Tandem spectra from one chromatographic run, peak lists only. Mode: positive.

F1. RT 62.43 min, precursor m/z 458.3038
vs over 50% | 458.3019
s 20 to 50% | 204.1133 / 260.1032
m 5 to 20% | 206.0927 / 233.1158 / 440.2920
w up to 5% | 171.0556 / 173.0712 / 186.1025 / 231.1009 / 232.1081 / 242.0928 / 257.1161 / 258.1247

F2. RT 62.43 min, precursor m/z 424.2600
vs over 50% | 392.2334 / 406.2490 / 424.2597
m 5 to 20% | 316.1909 / 391.2251
w up to 5% | 378.2545

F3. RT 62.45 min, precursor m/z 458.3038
vs over 50% | 458.3018
s 20 to 50% | 204.1133 / 260.1031
m 5 to 20% | 206.0927 / 232.1079 / 233.1160 / 440.2931
w up to 5% | 171.0555 / 186.1031 / 242.0923 / 257.1164 / 258.1232 / 410.2818

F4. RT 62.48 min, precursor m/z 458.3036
vs over 50% | 458.3019
s 20 to 50% | 204.1133 / 260.1032
m 5 to 20% | 206.0926 / 232.1081 / 233.1158 / 440.2927
w up to 5% | 171.0553 / 173.0710 / 202.0979 / 231.1004 / 242.0925 / 257.1157 / 258.1241 / 410.2821

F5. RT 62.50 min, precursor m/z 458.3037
vs over 50% | 458.3021
s 20 to 50% | 204.1134 / 260.1034
m 5 to 20% | 206.0926 / 232.1084 / 233.1159 / 257.1155 / 440.2922
w up to 5% | 171.0555 / 186.1033 / 242.0930 / 258.1241 / 410.2814

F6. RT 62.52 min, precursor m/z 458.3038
vs over 50% | 458.3018
s 20 to 50% | 204.1133 / 260.1031
m 5 to 20% | 206.0925 / 233.1160 / 440.2920
w up to 5% | 171.0554 / 232.1083 / 242.0928 / 257.1155 / 258.1244 / 410.2812

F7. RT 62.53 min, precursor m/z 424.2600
vs over 50% | 392.2331 / 406.2492 / 424.2597
m 5 to 20% | 316.1903 / 391.2253
w up to 5% | 378.2549

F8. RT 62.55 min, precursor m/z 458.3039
vs over 50% | 458.3019
s 20 to 50% | 204.1134 / 260.1031
m 5 to 20% | 206.0926 / 232.1083 / 233.1161 / 440.2920
w up to 5% | 171.0557 / 186.1031 / 202.0980 / 242.0932 / 257.1158 / 258.1241 / 410.2814

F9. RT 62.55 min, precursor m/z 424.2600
vs over 50% | 392.2332 / 406.2492 / 424.2599
m 5 to 20% | 316.1897 / 391.2253

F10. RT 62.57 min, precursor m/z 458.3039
vs over 50% | 458.3018
s 20 to 50% | 204.1134 / 260.1031
m 5 to 20% | 206.0926 / 232.1082 / 233.1163 / 440.2926
w up to 5% | 186.1032 / 231.1006 / 242.0921 / 257.1158 / 410.2819

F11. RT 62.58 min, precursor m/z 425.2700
vs over 50% | 393.2361 / 407.2523
m 5 to 20% | 392.2326
w up to 5% | 317.1942 / 377.2156

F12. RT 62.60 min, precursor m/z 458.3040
vs over 50% | 458.3020
s 20 to 50% | 204.1133 / 260.1032
m 5 to 20% | 206.0924 / 233.1161 / 440.2928
w up to 5% | 160.0874 / 171.0554 / 232.1077 / 242.0920 / 257.1159 / 258.1241 / 410.2798

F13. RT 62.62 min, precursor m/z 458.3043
vs over 50% | 458.3020
s 20 to 50% | 204.1133 / 260.1032
m 5 to 20% | 206.0927 / 233.1160 / 440.2923
w up to 5% | 171.0558 / 232.1082 / 242.0928 / 257.1161 / 258.1232 / 410.2802

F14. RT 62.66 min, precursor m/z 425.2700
vs over 50% | 393.2366 / 407.2520
m 5 to 20% | 317.1941 / 392.2302
w up to 5% | 135.0559 / 379.2579

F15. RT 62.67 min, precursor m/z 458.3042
vs over 50% | 458.3018
s 20 to 50% | 204.1133 / 260.1031
m 5 to 20% | 206.0925 / 233.1160 / 440.2930
w up to 5% | 171.0556 / 232.1081 / 242.0923 / 257.1153 / 397.2493 / 410.2795

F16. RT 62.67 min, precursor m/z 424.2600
vs over 50% | 392.2332 / 406.2491 / 424.2593
m 5 to 20% | 316.1913 / 378.2559 / 391.2225

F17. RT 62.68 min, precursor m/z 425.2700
vs over 50% | 393.2371 / 407.2526
m 5 to 20% | 392.2289
w up to 5% | 244.0410 / 375.2263 / 410.7311

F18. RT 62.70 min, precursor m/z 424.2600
vs over 50% | 392.2332 / 406.2492 / 424.2589
m 5 to 20% | 316.1906 / 391.2243

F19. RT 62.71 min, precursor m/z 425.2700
vs over 50% | 393.2363 / 407.2527
w up to 5% | 392.2256

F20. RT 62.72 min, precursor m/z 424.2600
vs over 50% | 392.2332 / 406.2492 / 424.2590
m 5 to 20% | 316.1900 / 391.2247
w up to 5% | 378.2536

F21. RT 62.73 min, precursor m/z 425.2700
vs over 50% | 393.2365 / 407.2519
m 5 to 20% | 392.2287
w up to 5% | 317.1931

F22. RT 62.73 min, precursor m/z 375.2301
vs over 50% | 358.2012
s 20 to 50% | 357.2172
m 5 to 20% | 314.2131 / 325.1909 / 330.2068

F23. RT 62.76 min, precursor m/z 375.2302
vs over 50% | 358.2012
s 20 to 50% | 357.2168
m 5 to 20% | 302.1393 / 314.2112 / 325.1909 / 330.2072

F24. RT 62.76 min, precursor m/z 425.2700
vs over 50% | 393.2358 / 407.2522
m 5 to 20% | 317.1935 / 392.2299

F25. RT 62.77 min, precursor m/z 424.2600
vs over 50% | 392.2333 / 406.2493 / 424.2590
m 5 to 20% | 316.1900 / 378.2534 / 391.2241

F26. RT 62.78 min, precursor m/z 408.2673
vs over 50% | 408.2649
m 5 to 20% | 161.0709 / 376.2381
w up to 5% | 68.9166 / 69.0710 / 103.9959 / 105.8678 / 133.0714 / 366.1174 / 390.2542 / 393.2415

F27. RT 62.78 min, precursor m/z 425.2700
vs over 50% | 393.2364 / 407.2525
m 5 to 20% | 317.1967 / 392.2305
w up to 5% | 379.2596

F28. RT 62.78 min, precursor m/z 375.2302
vs over 50% | 358.2013
s 20 to 50% | 325.1908
m 5 to 20% | 302.1393 / 314.2101 / 330.2068 / 357.2172

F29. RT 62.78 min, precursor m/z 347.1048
vs over 50% | 305.0919 / 333.0869
m 5 to 20% | 129.0191 / 347.1041

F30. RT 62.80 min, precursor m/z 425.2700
vs over 50% | 393.2361 / 407.2522
m 5 to 20% | 317.1924 / 392.2291

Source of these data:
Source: Streptomyces coelicolor
Acquired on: Diones UltiMate 3000
Preparation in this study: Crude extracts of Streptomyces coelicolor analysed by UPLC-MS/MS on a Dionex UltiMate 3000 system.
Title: Streptomyces data August 2019
Repository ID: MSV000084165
